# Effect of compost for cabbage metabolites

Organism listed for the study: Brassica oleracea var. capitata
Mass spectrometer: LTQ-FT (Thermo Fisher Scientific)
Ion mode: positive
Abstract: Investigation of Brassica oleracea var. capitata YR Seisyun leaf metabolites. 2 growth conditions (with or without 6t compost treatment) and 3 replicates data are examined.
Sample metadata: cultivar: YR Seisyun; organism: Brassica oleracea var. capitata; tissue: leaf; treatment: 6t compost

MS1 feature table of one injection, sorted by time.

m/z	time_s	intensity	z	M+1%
1101.766	3001	1.2e4	-	-
585.413	3001	1.0e4	-	-
1084.620	3001	7.5e3	-	-
724.492	3003	1.6e4	-	-
1125.619	3003	1.5e4	-	-
1118.764	3003	1.1e4	-	-
223.534	3003	1.0e4	-	-
376.022	3005	2.1e4	-	-
765.571	3005	1.4e4	-	-
1102.636	3005	9.6e3	-	-
1184.167	3006	3.7e4	-	-
1119.654	3006	1.6e4	-	-
1140.698	3006	9.5e3	-	-
308.000	3008	4.1e4	-	-
309.998	3008	3.0e4	-	-
738.479	3008	1.2e4	-	-
497.111	3008	1.2e4	-	-
740.522	3008	1.0e4	-	-
727.395	3008	9.5e3	-	-
327.271	3008	9.5e3	-	-
378.048	3008	9.0e3	-	-
810.437	3008	8.4e3	-	-
382.029	3010	3.5e4	-	-
629.193	3010	2.5e4	-	-
610.261	3010	1.5e4	-	-
189.015	3012	1.5e4	-	-
1127.692	3012	1.5e4	-	-
235.186	3012	1.0e4	-	-
382.038	3012	7.6e3	-	-
188.018	3014	2.9e4	-	-
117.590	3014	1.5e4	-	-
1200.764	3014	1.2e4	-	-
725.495	3014	1.2e4	-	-
1125.759	3014	1.1e4	-	-
727.380	3014	9.2e3	-	-
540.947	3016	4.5e4	-	-
986.605	3016	1.9e4	1	74
189.018	3016	1.7e4	-	-
495.114	3017	3.9e4	-	-
376.022	3017	2.2e4	-	-
117.591	3017	8.9e3	-	-
810.939	3017	7.5e3	-	-
628.171	3019	8.2e3	-	-
714.507	3021	1.5e4	-	-
377.046	3021	1.3e4	-	-
308.000	3023	3.3e4	-	-
733.504	3023	9.7e3	-	-
541.281	3025	1.7e4	-	-
366.773	3025	1.5e4	-	-
468.390	3025	1.5e4	-	-
726.299	3025	1.2e4	-	-
727.348	3025	1.1e4	-	-
1140.577	3027	1.1e4	-	-
366.265	3027	8.3e3	-	-
1464.120	3029	4.1e4	1	95
366.272	3029	3.5e4	2	28
1177.196	3029	2.5e4	-	-
1139.732	3029	7.9e3	-	-
732.593	3031	3.8e4	1	41
366.282	3031	3.8e4	2	40
758.570	3031	2.7e4	-	-
366.289	3031	1.6e4	-	-
570.509	3031	1.5e4	-	-
308.000	3032	3.3e4	-	-
188.019	3032	2.9e4	-	-
754.544	3032	2.2e4	-	-
244.191	3032	1.1e4	-	-
125.347	3032	9.7e3	-	-
1120.664	3032	8.4e3	-	-
1340.836	3034	4.0e4	1	68
1176.695	3034	3.2e4	-	-
366.275	3034	2.9e4	2	33
1121.730	3034	1.6e4	-	-
734.533	3034	1.2e4	-	-
1092.841	3034	9.9e3	-	-
610.306	3034	8.6e3	-	-
235.186	3034	8.5e3	-	-
1466.126	3036	1.7e4	-	-
1101.768	3036	1.1e4	-	-
770.519	3038	2.1e4	-	-
759.573	3038	1.5e4	-	-
189.018	3038	1.5e4	-	-
1139.697	3038	1.2e4	-	-
1176.194	3040	2.2e4	-	-
607.265	3041	3.0e4	-	-
1495.767	3041	1.9e4	-	-
818.915	3041	1.2e4	-	-
311.994	3041	1.1e4	-	-
1342.842	3041	1.0e4	-	-
366.290	3041	1.0e4	-	-
657.265	3041	8.0e3	-	-
125.347	3041	7.1e3	-	-
609.270	3043	3.4e4	-	-
726.344	3043	2.2e4	-	-
780.515	3043	2.0e4	-	-
780.539	3043	1.5e4	-	-
559.363	3043	9.6e3	-	-
1140.698	3047	1.1e4	-	-
308.000	3049	4.6e4	-	-
235.165	3049	1.6e4	-	-
781.518	3049	1.0e4	-	-
1139.729	3049	9.1e3	1	82
1083.688	3051	4.2e4	-	-
249.206	3052	9.4e3	-	-
382.029	3054	3.5e4	-	-
724.491	3054	2.5e4	1	56
930.615	3054	2.0e4	1	31
266.232	3054	1.6e4	-	-
1139.574	3054	1.6e4	-	-
844.689	3054	1.1e4	-	-
612.288	3054	8.5e3	-	-
1124.721	3056	4.2e4	-	-
810.900	3056	3.1e4	2	58
794.506	3056	1.7e4	-	-
773.518	3056	1.5e4	-	-
609.239	3056	1.3e4	-	-
700.462	3056	1.2e4	-	-
223.536	3056	1.0e4	-	-
1060.680	3056	8.7e3	-	-
188.019	3058	3.2e4	-	-
721.453	3058	2.6e4	-	-
189.020	3058	9.4e3	-	-
493.117	3059	3.5e4	-	-
589.483	3059	2.4e4	1	52
768.547	3059	1.4e4	-	-
539.612	3059	1.1e4	-	-
304.646	3059	8.4e3	-	-
738.479	3061	4.3e4	1	52
644.592	3061	1.6e4	-	-
630.191	3061	1.5e4	-	-
810.436	3061	1.1e4	-	-
1102.624	3061	1.1e4	-	-
215.850	3061	1.0e4	-	-
1123.505	3061	8.5e3	-	-
309.997	3063	3.4e4	-	-
1123.793	3063	1.3e4	1	66
117.590	3063	1.3e4	-	-
1359.813	3063	1.3e4	-	-
702.536	3063	9.8e3	-	-
810.456	3063	8.5e3	-	-
537.149	3063	7.6e3	-	-
308.000	3065	4.1e4	-	-
539.621	3065	1.4e4	-	-
780.539	3065	1.3e4	-	-
497.111	3065	1.3e4	-	-
1101.766	3065	8.8e3	-	-
562.353	3065	8.3e3	-	-
726.301	3065	7.6e3	-	-
380.037	3067	2.8e4	-	-
1125.724	3067	1.7e4	-	-
493.117	3070	3.1e4	-	-
968.594	3070	1.9e4	-	-
359.742	3070	1.2e4	-	-
828.657	3072	2.0e4	1	71
189.018	3072	1.9e4	-	-
376.021	3072	1.9e4	-	-
641.271	3072	1.6e4	-	-
818.413	3072	1.5e4	-	-
336.326	3074	2.5e4	-	-
1120.655	3074	1.0e4	-	-
309.997	3075	2.9e4	-	-
1100.714	3077	3.6e4	-	-
188.019	3077	3.2e4	-	-
380.040	3077	2.4e4	1	26
189.015	3077	1.9e4	-	-
562.320	3077	1.4e4	-	-
1043.656	3077	1.1e4	-	-
1176.696	3079	3.3e4	-	-
658.510	3079	2.0e4	-	-
117.589	3079	1.4e4	-	-
311.995	3079	1.1e4	-	-
796.521	3081	2.2e4	1	51
1101.634	3081	1.0e4	-	-
376.051	3081	9.4e3	-	-
381.028	3081	8.9e3	-	-
1466.126	3083	1.9e4	-	-
811.375	3083	1.3e4	-	-
755.549	3083	1.2e4	-	-
382.029	3084	3.9e4	-	-
366.272	3084	2.7e4	2	28
924.272	3084	1.3e4	-	-
1139.732	3084	1.1e4	-	-
235.186	3084	1.1e4	-	-
1104.704	3084	1.0e4	-	-
366.784	3084	8.9e3	-	-
304.645	3084	8.3e3	-	-
1340.835	3086	3.6e4	1	94
188.021	3086	1.7e4	-	-
555.175	3086	1.2e4	-	-
1102.614	3086	1.1e4	-	-
189.019	3086	7.0e3	-	-
1464.121	3088	4.4e4	1	80
1176.194	3088	2.6e4	1	101
628.168	3088	9.2e3	-	-
309.998	3090	3.2e4	-	-
1084.691	3090	3.1e4	1	33
625.276	3090	2.4e4	-	-
614.484	3090	1.5e4	-	-
734.499	3090	7.9e3	-	-
366.282	3092	3.1e4	-	-
732.593	3092	3.1e4	1	48
732.500	3092	2.3e4	-	-
378.018	3092	1.7e4	-	-
1121.733	3092	1.2e4	-	-
1124.506	3092	8.0e3	-	-
1177.700	3093	1.5e4	-	-
754.545	3095	2.8e4	-	-
1342.840	3095	1.6e4	-	-
925.271	3095	1.3e4	-	-
707.465	3095	9.0e3	-	-
308.000	3097	4.6e4	-	-
188.019	3097	3.3e4	-	-
376.021	3097	2.7e4	-	-
1140.587	3097	8.3e3	-	-
309.997	3099	3.2e4	-	-
382.029	3101	4.2e4	1	19
644.591	3101	1.7e4	-	-
379.029	3101	1.4e4	-	-
482.404	3101	1.4e4	-	-
391.284	3103	3.7e4	-	-
189.015	3103	2.1e4	-	-
556.173	3103	1.5e4	-	-
1107.593	3103	8.9e3	-	-
611.311	3103	8.9e3	-	-
1044.850	3103	8.0e3	-	-
609.269	3104	3.0e4	-	-
379.043	3104	1.4e4	-	-
223.538	3104	1.2e4	-	-
363.174	3104	1.1e4	-	-
189.018	3106	2.3e4	-	-
570.458	3106	2.0e4	-	-
359.751	3106	1.3e4	-	-
304.645	3106	9.1e3	-	-
382.020	3106	8.8e3	-	-
609.314	3106	7.0e3	-	-
810.437	3108	1.4e4	2	68
612.289	3108	1.3e4	-	-
780.526	3110	2.5e4	-	-
1014.499	3110	2.0e4	-	-
235.186	3110	1.1e4	-	-
392.287	3111	2.6e4	-	-
125.347	3111	8.3e3	-	-
374.569	3111	6.7e3	-	-
188.019	3113	3.7e4	-	-
796.594	3113	2.7e4	1	56
562.344	3113	2.6e4	2	38
304.641	3113	2.2e4	-	-
189.018	3113	2.0e4	-	-
376.021	3113	1.9e4	-	-
886.557	3113	1.6e4	-	-
117.589	3113	1.6e4	-	-
617.513	3113	1.3e4	-	-
379.046	3113	1.2e4	-	-
610.307	3113	1.1e4	-	-
304.647	3113	9.3e3	-	-
1371.382	3115	2.0e4	-	-
526.431	3115	1.7e4	-	-
1384.397	3115	1.7e4	-	-
311.995	3115	1.3e4	-	-
391.274	3115	1.2e4	-	-
1123.824	3115	9.2e3	1	95
999.559	3116	3.9e4	1	65
309.998	3116	3.7e4	-	-
380.026	3116	3.2e4	-	-
561.818	3116	2.9e4	-	-
726.343	3116	2.6e4	-	-
1495.767	3116	1.8e4	-	-
188.021	3116	1.4e4	-	-
359.742	3116	1.3e4	-	-
1218.777	3116	1.3e4	-	-
811.441	3116	9.3e3	-	-
1101.762	3116	8.9e3	-	-
726.407	3116	8.4e3	-	-
818.414	3118	1.6e4	-	-
266.232	3118	1.4e4	-	-
625.458	3118	1.0e4	-	-
215.849	3120	9.9e3	-	-
1126.624	3120	6.7e3	-	-
796.521	3122	3.2e4	1	43
885.553	3122	2.8e4	-	-
1015.500	3122	1.9e4	-	-
778.230	3122	1.1e4	-	-
1108.714	3122	8.5e3	-	-
643.588	3123	2.7e4	-	-
189.018	3123	2.2e4	-	-
866.461	3123	1.2e4	-	-
1088.519	3123	9.6e3	-	-
125.347	3123	8.4e3	-	-
850.252	3125	2.3e4	-	-
998.289	3125	1.6e4	-	-
1280.718	3125	1.1e4	-	-
768.312	3125	1.1e4	-	-
612.290	3125	8.8e3	-	-
190.013	3125	7.0e3	-	-
188.019	3127	3.5e4	-	-
1370.383	3127	2.6e4	-	-
824.554	3127	2.1e4	1	57
704.210	3127	1.4e4	-	-
924.272	3127	1.3e4	-	-
562.354	3127	1.1e4	-	-
961.586	3129	3.4e4	1	81
1123.534	3129	2.9e4	1	74
376.021	3129	2.3e4	-	-
378.018	3129	2.1e4	-	-
776.233	3129	2.0e4	1	76
609.238	3129	1.4e4	-	-
615.499	3131	4.5e4	1	45
1139.578	3131	1.8e4	-	-
482.405	3131	1.7e4	-	-
777.553	3131	1.6e4	-	-
956.574	3131	1.6e4	-	-
235.185	3131	1.4e4	-	-
1221.347	3131	1.1e4	-	-
117.591	3131	1.0e4	-	-
269.814	3131	9.5e3	-	-
1066.642	3131	9.2e3	-	-
1368.383	3132	1.9e4	-	-
977.559	3132	1.4e4	-	-
378.049	3132	1.3e4	-	-
215.851	3132	9.2e3	-	-
1119.767	3132	9.2e3	-	-
188.019	3134	3.6e4	-	-
1280.217	3134	1.5e4	-	-
970.646	3134	1.2e4	-	-
1231.247	3134	1.0e4	-	-
1000.287	3134	9.6e3	-	-
189.019	3134	9.6e3	-	-
374.569	3136	9.1e3	-	-
851.252	3138	1.4e4	-	-
1385.399	3138	1.0e4	-	-
865.657	3140	1.9e4	-	-
117.589	3140	1.4e4	-	-
438.379	3140	1.0e4	-	-
1085.692	3140	9.9e3	-	-
381.043	3140	8.2e3	-	-
1369.384	3141	2.3e4	-	-
666.603	3141	2.3e4	-	-
1231.748	3141	1.9e4	-	-
1127.694	3141	1.7e4	-	-
235.173	3141	1.4e4	-	-
469.400	3141	7.4e3	-	-
1253.536	3141	7.1e3	-	-
1139.577	3143	1.7e4	-	-
657.265	3143	1.2e4	-	-
842.653	3145	3.4e4	1	41
842.626	3145	2.8e4	1	48
539.619	3145	1.2e4	-	-
381.029	3145	9.0e3	-	-
382.038	3145	8.1e3	-	-
615.474	3145	7.4e3	-	-
308.001	3147	3.3e4	-	-
778.512	3147	2.6e4	-	-
363.181	3147	2.2e4	-	-
727.335	3147	1.9e4	-	-
1382.400	3147	1.3e4	1	112
188.019	3148	3.1e4	-	-
783.466	3148	2.9e4	-	-
864.655	3148	2.5e4	-	-
1140.578	3148	1.4e4	-	-
880.628	3148	1.3e4	-	-
1218.774	3148	1.3e4	-	-
377.050	3148	7.5e3	-	-
844.679	3150	3.3e4	-	-
1495.771	3150	1.7e4	-	-
556.173	3150	1.6e4	-	-
1118.650	3150	1.6e4	-	-
761.484	3150	1.5e4	-	-
1139.618	3150	9.3e3	-	-
842.714	3150	9.1e3	-	-
810.840	3150	7.8e3	-	-
1232.252	3151	1.1e4	-	-
800.537	3153	1.5e4	-	-
1125.544	3153	8.2e3	-	-
304.646	3153	7.9e3	-	-
304.148	3155	2.6e4	-	-
1450.948	3155	1.4e4	-	-
562.353	3155	1.1e4	-	-
724.337	3156	1.2e4	-	-
924.271	3156	1.2e4	-	-
607.238	3158	1.5e4	-	-
304.636	3158	1.2e4	-	-
794.561	3158	1.2e4	-	-
795.582	3159	3.5e4	-	-
303.652	3159	2.4e4	2	49
645.247	3159	1.8e4	-	-
376.021	3159	1.6e4	-	-
997.569	3159	1.5e4	-	-
656.280	3159	1.4e4	-	-
202.425	3159	1.0e4	-	-
202.431	3159	6.9e3	-	-
303.639	3161	4.4e4	2	37
1385.824	3161	1.8e4	1	96
202.433	3161	1.7e4	-	-
397.383	3161	1.7e4	-	-
629.274	3162	2.9e4	-	-
304.141	3162	2.2e4	2	33
607.325	3162	2.2e4	-	-
639.282	3162	1.6e4	-	-
266.232	3162	1.4e4	-	-
303.634	3162	1.3e4	-	-
